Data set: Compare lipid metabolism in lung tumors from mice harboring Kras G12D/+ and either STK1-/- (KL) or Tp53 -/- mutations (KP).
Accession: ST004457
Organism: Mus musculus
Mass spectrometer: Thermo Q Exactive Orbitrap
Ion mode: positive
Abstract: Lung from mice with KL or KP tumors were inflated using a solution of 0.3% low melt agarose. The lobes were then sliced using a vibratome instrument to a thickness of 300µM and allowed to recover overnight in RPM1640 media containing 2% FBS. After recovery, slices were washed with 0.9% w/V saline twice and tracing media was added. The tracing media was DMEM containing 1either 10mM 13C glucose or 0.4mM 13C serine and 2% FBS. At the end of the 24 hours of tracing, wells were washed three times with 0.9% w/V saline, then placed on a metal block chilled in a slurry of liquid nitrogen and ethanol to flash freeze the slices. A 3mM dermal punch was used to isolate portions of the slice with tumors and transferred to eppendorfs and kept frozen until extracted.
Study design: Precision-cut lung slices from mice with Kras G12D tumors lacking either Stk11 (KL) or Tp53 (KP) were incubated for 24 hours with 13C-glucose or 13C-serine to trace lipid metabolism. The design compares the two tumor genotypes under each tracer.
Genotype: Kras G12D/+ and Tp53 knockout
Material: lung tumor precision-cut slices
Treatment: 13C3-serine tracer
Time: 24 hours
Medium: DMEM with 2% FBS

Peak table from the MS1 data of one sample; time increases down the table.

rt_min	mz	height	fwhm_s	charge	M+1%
11.56	1437.071	5.5e6	6	-	-
11.56	1560.098	3.4e6	4	1	93
11.56	1424.067	3.0e6	6	1	82
11.56	793.556	2.5e6	5	-	-
11.56	751.548	1.6e6	5	-	-
11.56	684.568	1.2e6	7	1	51
11.56	762.542	1.2e6	3	-	-
11.56	538.518	1.0e6	4	-	-
11.56	682.561	7.4e6	5	-	-
11.56	865.578	5.7e6	7	1	48
11.56	520.508	2.7e6	10	-	-
11.56	1367.056	9.2e5	3	-	-
11.57	1396.074	1.2e6	8	-	-
11.57	1596.110	7.4e5	4	-	-
11.58	812.521	3.2e6	7	1	50
11.58	1420.037	1.7e6	5	-	-
11.58	1571.110	1.7e6	4	1	104
11.58	1545.091	7.8e5	5	-	-
11.58	875.506	6.8e5	6	-	-
11.59	1436.067	5.7e6	6	-	-
11.59	683.564	2.9e6	5	-	-
11.59	1518.073	1.7e6	5	1	71
11.59	1434.050	1.7e6	5	1	103
11.59	715.749	1.2e6	5	-	-
11.60	697.510	1.3e6	4	-	-
11.60	725.509	1.2e6	3	-	-
11.60	867.585	1.2e6	8	-	-
11.60	765.585	9.4e5	5	-	-
11.61	715.741	1.4e6	6	-	-
11.61	1421.040	1.3e6	4	-	-
11.61	917.601	1.0e6	5	-	-
11.61	716.765	7.0e5	3	-	-
11.61	745.497	6.5e5	3	-	-
11.62	1444.035	3.4e6	4	1	72
11.62	740.511	3.3e6	4	-	-
11.62	816.563	2.5e6	8	-	-
11.62	1474.082	2.2e6	5	1	103
11.62	670.480	1.5e6	6	1	66
11.62	705.525	1.3e6	7	-	-
11.62	765.542	9.8e5	4	-	-
